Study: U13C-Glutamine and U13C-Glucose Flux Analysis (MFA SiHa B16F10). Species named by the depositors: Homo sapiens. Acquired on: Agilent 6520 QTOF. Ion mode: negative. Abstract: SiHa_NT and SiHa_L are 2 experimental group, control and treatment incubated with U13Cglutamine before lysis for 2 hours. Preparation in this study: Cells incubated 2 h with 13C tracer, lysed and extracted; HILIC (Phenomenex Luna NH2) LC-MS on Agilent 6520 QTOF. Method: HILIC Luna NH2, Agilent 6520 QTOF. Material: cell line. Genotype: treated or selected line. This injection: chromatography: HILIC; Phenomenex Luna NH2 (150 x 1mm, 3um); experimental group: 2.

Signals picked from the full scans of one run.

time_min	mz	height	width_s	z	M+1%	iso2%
16.39	366.928	7.3e3	14	1	20	-
16.39	287.953	3.5e3	14	-	-	-
16.40	265.042	9.7e3	23	-	-	-
16.40	366.926	6.4e3	13	1	23	-
16.40	198.955	3.6e3	28	-	-	-
16.50	354.045	4.0e3	22	1	34	-
16.55	346.056	5.1e3	20	1	20	-
16.57	121.030	3.4e3	18	1	16	-
16.59	286.914	4.0e3	8	-	-	-
16.62	236.023	4.4e3	21	-	-	-
16.65	194.931	5.6e3	9	-	-	-
16.74	112.938	7.7e3	17	-	-	-
16.84	899.375	1.1e4	23	1	47	15
16.84	449.185	1.1e4	20	2	48	-
16.85	614.153	8.0e3	22	-	-	-
16.85	617.162	3.8e3	21	-	-	-
16.85	305.068	3.5e3	18	-	-	-
16.85	372.025	3.3e3	17	-	-	-
16.87	615.156	8.2e3	21	-	-	-
16.87	309.086	5.7e3	45	-	-	-
16.87	385.155	5.3e3	18	2	54	-
16.89	613.150	1.2e4	22	-	-	-
16.89	611.144	1.1e4	22	1	55	-
16.89	370.020	5.8e3	18	1	29	-
16.90	771.316	2.8e4	17	1	37	11
16.90	307.079	7.9e3	42	-	-	-
16.90	616.159	5.9e3	21	-	-	-
16.94	308.082	1.1e4	47	-	-	-
16.94	436.969	3.3e3	53	-	-	-
16.97	263.006	1.4e4	64	-	-	-
17.00	294.883	1.0e4	18	-	-	-
17.00	330.901	8.6e3	19	1	19	-
17.00	236.911	3.4e3	20	-	-	-
17.02	234.915	3.3e4	17	-	-	-
17.02	658.232	6.2e3	16	1	37	10
17.02	372.859	5.5e3	18	-	-	-
17.02	235.915	3.3e3	18	-	-	-
17.04	174.949	4.0e4	20	-	-	-
17.04	252.924	1.6e4	16	-	-	-
17.04	390.867	6.3e3	17	1	26	23
17.04	476.837	3.7e3	32	-	-	-
17.05	312.891	2.0e4	18	1	17	18
17.07	544.189	9.7e4	15	1	25	6
17.14	457.158	1.2e5	14	1	21	5
17.14	271.591	3.5e3	18	-	-	-
17.29	176.896	1.8e4	18	-	-	-
17.30	194.906	1.2e5	19	-	-	-
17.30	272.883	3.6e4	20	1	23	19
17.30	195.906	2.0e4	18	-	-	-
17.30	116.929	1.2e4	18	-	-	-
17.30	196.905	1.1e4	17	-	-	-
17.32	350.859	8.3e3	18	-	-	-
17.34	177.896	3.2e3	18	-	-	-
17.35	247.057	5.5e3	24	1	23	24
17.37	192.905	9.5e3	207	1	9	-
17.37	159.892	3.3e3	20	-	-	-
17.40	303.084	1.7e4	22	-	-	-
17.40	285.075	9.2e3	23	1	19	-
17.40	305.089	4.1e3	23	-	-	-
17.45	304.085	4.6e3	23	-	-	-
17.49	289.073	3.3e3	14	-	-	-
17.55	138.939	3.2e3	233	-	-	-
17.57	307.082	4.5e3	26	-	-	-
17.69	685.201	9.4e3	18	-	-	-
17.69	214.912	3.2e3	39	-	-	-
17.70	286.912	5.7e3	32	1	18	-
17.70	214.914	3.4e3	44	-	-	-
17.72	309.087	3.5e3	23	-	-	-
17.74	208.935	4.2e3	35	-	-	-
17.75	686.204	3.4e3	21	-	-	-
17.82	422.088	8.1e3	17	1	23	19
17.82	452.095	3.9e3	13	1	29	19
17.84	456.831	3.2e3	94	-	-	-
18.04	194.030	6.0e4	23	-	-	-
18.04	294.994	1.1e4	28	-	-	-
18.04	111.010	7.9e3	23	-	-	-
18.04	299.008	6.3e3	27	-	-	-
18.04	295.999	5.4e3	30	-	-	-
18.04	376.984	4.4e3	30	-	-	-
18.05	191.020	1.0e5	24	-	-	-
18.05	193.027	9.4e4	23	-	-	-
18.05	195.033	5.0e4	23	-	-	-
18.07	196.037	4.0e4	23	-	-	-
18.07	197.039	1.2e4	23	-	-	-
18.07	374.978	6.5e3	31	-	-	-
18.07	372.971	6.5e3	32	-	-	-
18.07	373.976	3.7e3	30	-	-	-
18.09	192.023	2.5e4	23	-	-	-
18.09	113.016	9.5e3	23	-	-	-
18.09	114.020	9.2e3	22	-	-	-
18.09	298.004	7.6e3	27	-	-	-
18.09	300.010	4.8e3	25	-	-	-
18.10	116.026	3.5e3	21	-	-	-
18.12	297.001	1.1e4	26	-	-	-
18.12	115.023	6.2e3	24	-	-	-
18.12	112.013	5.8e3	21	-	-	-
18.15	129.020	3.8e3	24	-	-	-
18.19	194.931	5.9e3	12	-	-	-
18.25	375.981	4.8e3	30	-	-	-
18.32	270.931	3.4e3	63	-	-	-
18.39	194.906	8.7e3	82	-	-	-
18.39	194.935	6.4e3	25	-	-	-
18.50	440.132	5.8e4	19	1	23	5
18.50	286.912	5.0e3	48	-	-	-
18.52	214.914	3.7e3	21	-	-	-
18.59	114.927	3.5e3	209	-	-	-
18.60	212.912	3.4e3	226	-	-	-
18.64	208.935	3.6e3	124	-	-	-
18.70	210.915	1.0e4	293	-	-	-
18.77	408.012	5.6e3	20	1	43	-
18.77	402.995	3.4e3	20	1	20	-
18.80	194.933	5.9e3	5	-	-	-
18.84	431.038	1.1e4	20	1	16	-
18.87	426.023	1.6e4	19	1	17	-
18.90	306.076	1.5e4	204	-	-	-
18.92	132.937	7.2e3	213	-	-	-
18.95	270.882	8.3e3	328	1	17	-
18.95	194.936	5.9e3	8	-	-	-
19.14	324.076	1.7e4	21	-	-	-
19.14	308.081	7.1e3	139	-	-	-
19.15	302.052	7.1e4	21	1	19	21
19.15	325.079	1.3e4	21	-	-	-
19.15	216.052	6.4e3	22	1	24	-
19.15	358.018	5.1e3	18	1	20	23
19.15	309.079	4.4e3	24	-	-	-
19.17	320.063	1.2e5	21	1	18	20
19.17	323.072	1.5e4	21	-	-	-
19.17	307.071	9.4e3	22	-	-	-
19.17	172.062	4.2e3	21	-	-	-
19.19	240.052	1.7e4	21	1	25	21
19.19	326.082	8.8e3	22	-	-	-
19.19	327.085	6.2e3	21	-	-	-
19.19	196.061	3.4e3	20	-	-	-
19.20	424.036	1.1e4	23	1	32	-
19.20	502.013	9.5e3	24	1	35	36
19.22	305.062	9.4e3	22	-	-	-
19.25	328.071	3.8e3	16	-	-	-
19.45	345.011	3.5e3	23	-	-	-
19.50	309.084	3.3e3	9	-	-	-
19.60	413.861	3.6e3	13	-	-	-
19.77	196.906	3.4e3	149	-	-	-
19.77	309.086	3.2e3	74	-	-	-
19.82	1040.037	5.6e3	6	1	30	-
19.90	194.936	7.0e3	74	-	-	-
19.94	186.974	3.5e3	150	-	-	-
19.95	312.901	3.6e3	8	-	-	-
20.17	194.907	9.2e3	106	-	-	-
20.39	481.977	3.8e3	21	-	-	-
20.54	520.910	3.5e3	21	-	-	-
20.57	402.995	5.3e3	23	1	22	-
20.59	489.985	1.1e4	20	1	49	-
20.59	408.012	9.2e3	24	1	43	-
20.59	525.934	5.2e3	21	1	54	-
20.59	484.969	4.4e3	24	-	-	-
20.60	486.979	6.5e3	21	-	-	-
20.62	487.978	2.3e4	22	-	-	-
20.62	482.961	1.4e4	22	1	24	-
20.62	485.978	4.9e3	22	-	-	-
20.62	410.019	4.1e3	22	-	-	-
20.64	529.940	3.2e3	21	-	-	-
20.67	488.982	9.6e3	21	-	-	-
20.74	527.964	6.2e3	22	-	-	-
20.74	509.997	6.0e3	18	-	-	-
20.74	158.926	3.3e3	28	-	-	-
20.75	543.943	8.5e3	24	-	-	-
20.75	507.993	5.8e3	24	-	-	-
20.75	512.004	5.5e3	21	-	-	-
20.77	547.945	6.1e3	26	-	-	-
20.77	508.999	4.7e3	20	-	-	-
20.77	532.985	4.1e3	22	-	-	-
20.77	565.947	4.1e3	25	-	-	-
20.79	426.022	1.5e4	23	1	21	16
20.79	548.958	7.7e3	24	-	-	-
20.80	505.988	4.2e4	22	1	18	-
20.80	511.004	3.2e4	22	-	-	-
20.80	552.959	3.5e3	22	1	31	-
20.82	431.038	1.1e4	23	-	-	-
20.97	272.883	5.1e3	284	-	-	-
21.19	194.934	6.5e3	26	-	-	-
21.52	194.906	7.9e3	82	-	-	-
21.60	526.998	3.3e3	23	-	-	-
21.60	521.981	3.3e3	22	-	-	-
21.65	439.876	1.0e4	403	-	-	-
21.82	194.935	6.7e3	44	-	-	-
21.87	441.872	8.0e3	406	-	-	-
21.87	260.920	3.8e3	183	-	-	-
22.05	440.872	2.2e4	404	-	-	-
22.07	560.807	3.8e3	384	-	-	-
22.07	379.909	3.7e3	329	-	-	-
22.19	544.846	3.4e3	271	-	-	-
22.40	442.870	5.5e3	379	-	-	-
22.44	500.839	1.3e4	399	-	-	-
22.45	622.823	5.7e3	308	-	-	-
22.47	194.936	6.8e3	21	-	-	-
22.49	499.842	6.0e3	399	-	-	-
22.52	258.921	2.7e4	457	-	-	-
22.54	621.825	3.7e3	296	-	-	-
22.60	380.905	8.7e3	306	-	-	-
22.62	682.790	6.0e3	377	-	-	-
22.62	259.921	5.3e3	430	-	-	-
22.69	501.839	5.5e3	395	-	-	-
22.75	760.767	4.7e3	385	-	-	-
22.77	502.837	4.1e3	399	-	-	-
22.84	519.849	9.6e3	405	-	-	-
22.95	681.793	3.9e3	374	-	-	-
22.99	683.790	3.5e3	378	-	-	-
23.00	518.849	2.3e4	411	-	-	-
23.05	1040.038	7.1e3	4	1	32	-
23.07	579.816	8.6e3	418	-	-	-
23.09	257.925	6.9e3	429	-	-	-
23.09	700.798	4.4e3	380	-	-	-
23.10	517.852	1.1e4	405	-	-	-
23.24	194.905	4.6e3	13	-	-	-
23.30	520.848	6.9e3	401	-	-	-
23.32	194.937	5.6e3	13	-	-	-
23.45	260.919	3.9e3	266	-	-	-
23.47	699.798	3.2e3	370	-	-	-
23.52	577.819	8.9e3	403	-	-	-
23.52	194.930	5.7e3	14	-	-	-
23.57	580.814	6.5e3	410	-	-	-
23.67	413.861	5.2e3	235	-	-	-
23.69	596.819	4.7e3	395	-	-	-
23.74	194.932	5.6e3	36	-	-	-
23.79	578.816	1.8e4	410	-	-	-
23.82	214.914	5.4e3	309	-	-	-
23.84	657.793	3.8e3	377	-	-	-
24.12	1040.038	7.5e3	4	1	31	-
24.17	638.783	6.7e3	393	-	-	-
24.27	336.899	1.3e5	450	-	-	-
24.29	318.888	9.8e3	424	-	-	-
24.29	413.854	5.5e3	26	-	-	-
24.32	337.899	3.1e4	446	-	-	-
24.44	413.859	5.6e3	26	-	-	-
24.54	655.794	3.6e3	374	-	-	-
24.65	194.936	5.6e3	111	-	-	-
24.95	254.906	3.4e3	154	-	-	-
25.14	473.846	1.4e4	436	-	-	-
25.17	413.855	5.6e3	28	-	-	-
25.22	335.902	3.1e4	445	-	-	-
25.22	338.897	2.2e4	449	-	-	-
25.24	656.793	7.1e3	389	-	-	-
25.24	138.935	3.6e3	401	-	-	-
25.40	476.840	1.7e4	441	-	-	-
25.62	186.974	4.7e3	425	-	-	-
25.62	339.897	4.3e3	437	-	-	-
25.64	413.874	5.2e3	9	-	-	-
25.65	457.832	8.2e3	436	-	-	-
25.84	156.946	1.4e4	410	-	-	-
25.92	416.873	5.0e3	450	-	-	-
25.95	477.840	4.6e3	374	-	-	-
26.10	119.036	2.0e4	5	-	-	-
26.10	805.985	1.5e4	5	1	20	-
26.10	1040.038	6.3e3	5	1	29	-
26.12	639.784	3.5e3	402	-	-	-
26.20	458.830	6.2e3	426	-	-	-
26.30	413.874	5.5e3	9	-	-	-
26.40	456.832	2.1e4	441	-	-	-
26.42	413.825	5.4e3	9	-	-	-
26.47	594.777	6.3e3	210	-	-	-
26.57	474.842	6.0e4	440	-	-	-
26.57	413.825	5.8e3	6	-	-	-
26.57	413.873	5.5e3	6	-	-	-
26.59	455.835	5.7e3	423	-	-	-
26.59	553.818	3.8e3	211	-	-	-
26.60	396.865	8.1e4	450	1	30	23
26.60	174.956	2.3e4	449	-	-	-
26.62	475.842	2.2e4	445	-	-	-
26.62	536.807	8.1e3	360	-	-	-
26.64	413.853	6.0e3	13	-	-	-
26.65	534.809	2.4e4	365	-	-	-
26.65	276.880	3.2e3	81	1	19	-
26.67	414.874	2.0e4	450	1	32	-
26.69	399.863	4.4e3	448	-	-	-
26.70	395.869	2.0e4	449	-	-	-
26.74	412.825	1.7e4	370	-	-	-
26.74	535.809	1.0e4	363	-	-	-
26.74	533.812	6.0e3	282	-	-	-
26.74	275.881	3.9e3	263	-	-	-
26.75	612.785	4.1e3	175	-	-	-
26.79	552.818	7.9e3	240	-	-	-
26.80	430.835	1.2e4	194	1	34	-
26.80	1040.038	7.2e3	4	1	28	-
26.80	550.769	3.5e3	187	-	-	-
26.82	154.948	1.7e5	468	-	-	-
26.82	214.914	6.2e3	230	-	-	-
26.82	137.937	4.9e3	400	-	-	-
26.84	172.958	2.6e5	469	-	-	-
26.84	292.892	1.1e5	273	-	-	-
26.84	136.937	4.2e4	444	-	-	-
26.84	370.869	3.3e4	215	1	27	23
26.84	294.890	1.8e4	274	-	-	-
26.84	490.802	7.5e3	191	-	-	-
26.87	155.947	1.9e4	420	-	-	-
26.87	274.881	1.7e4	347	-	-	-
26.89	310.902	4.1e4	252	1	24	19
26.89	352.858	2.8e4	243	1	27	25
26.89	173.958	2.7e4	420	-	-	-
26.89	233.925	1.4e4	298	-	-	-
26.90	232.925	9.1e4	334	-	-	-
26.90	293.891	2.2e4	270	-	-	-
26.90	295.890	3.3e3	141	-	-	-
26.92	432.833	3.8e3	193	-	-	-
26.94	196.905	4.7e3	381	-	-	-
26.95	234.922	1.2e4	361	-	-	-
27.10	253.021	3.5e3	307	-	-	-
27.14	235.182	1.1e4	19	-	-	-
27.17	349.074	3.7e3	19	-	-	-
27.17	416.269	3.3e3	74	-	-	-
27.19	271.102	5.5e4	18	1	19	-
27.19	59.016	3.2e4	19	1	3	-
27.19	93.036	2.2e4	18	1	8	-
27.20	211.080	4.4e4	18	1	17	7
27.20	289.058	3.0e4	19	1	21	11
27.20	312.986	3.9e3	236	-	-	-
27.20	349.025	3.8e3	19	-	-	-
27.20	174.059	3.4e3	161	-	-	-
27.24	273.102	3.7e3	18	-	-	-
27.30	227.203	1.3e4	20	1	20	-
27.30	433.293	3.7e3	62	-	-	-
27.32	265.149	2.9e4	20	1	14	7
27.40	345.118	7.5e3	20	-	-	-
27.42	285.099	3.1e4	21	1	22	10
27.42	345.114	7.3e3	16	-	-	-
27.45	255.234	3.8e3	27	-	-	-
27.57	283.264	7.0e3	22	1	23	-
27.70	359.118	5.5e3	22	1	38	18
27.75	543.100	1.2e4	27	1	45	26
27.77	405.156	1.5e5	23	1	32	12
27.77	441.132	2.2e4	22	1	35	-
27.79	465.170	3.4e4	23	1	35	-
27.82	443.130	9.8e3	23	1	33	12
28.05	414.874	1.1e4	145	-	-	-
28.15	578.816	5.2e3	148	1	48	34
28.15	436.970	3.3e3	275	-	-	-
28.17	479.175	7.4e3	28	-	-	-
28.20	518.849	7.4e3	177	-	-	-
28.25	517.852	3.4e3	152	-	-	-
28.27	440.872	6.5e3	199	-	-	-
28.27	500.839	3.9e3	148	-	-	-
28.29	286.912	4.9e3	252	-	-	-
28.30	263.005	1.4e4	293	1	18	-
28.62	331.267	2.7e4	50	-	-	-
28.67	391.289	3.1e4	46	1	28	-
28.67	409.244	6.2e3	52	1	33	-
28.70	332.270	7.4e3	47	-	-	-
28.75	599.232	2.0e4	38	1	50	-
28.77	635.209	5.1e3	34	1	49	53
29.17	744.554	1.4e4	106	-	-	-
29.22	745.557	6.5e3	106	-	-	-
29.57	390.312	6.2e3	63	-	-	-
29.59	329.288	6.9e3	65	1	27	-
29.67	389.309	2.2e4	62	-	-	-
30.24	822.590	3.6e3	138	-	-	-
30.47	210.928	3.4e3	323	-	-	-
30.49	844.607	4.3e3	81	-	-	-
30.60	820.602	3.6e3	126	-	-	-
30.99	846.623	4.6e3	136	-	-	-
31.02	849.618	3.4e3	125	-	-	-
31.22	848.612	5.0e3	123	-	-	-
32.77	247.043	3.3e3	82	-	-	-
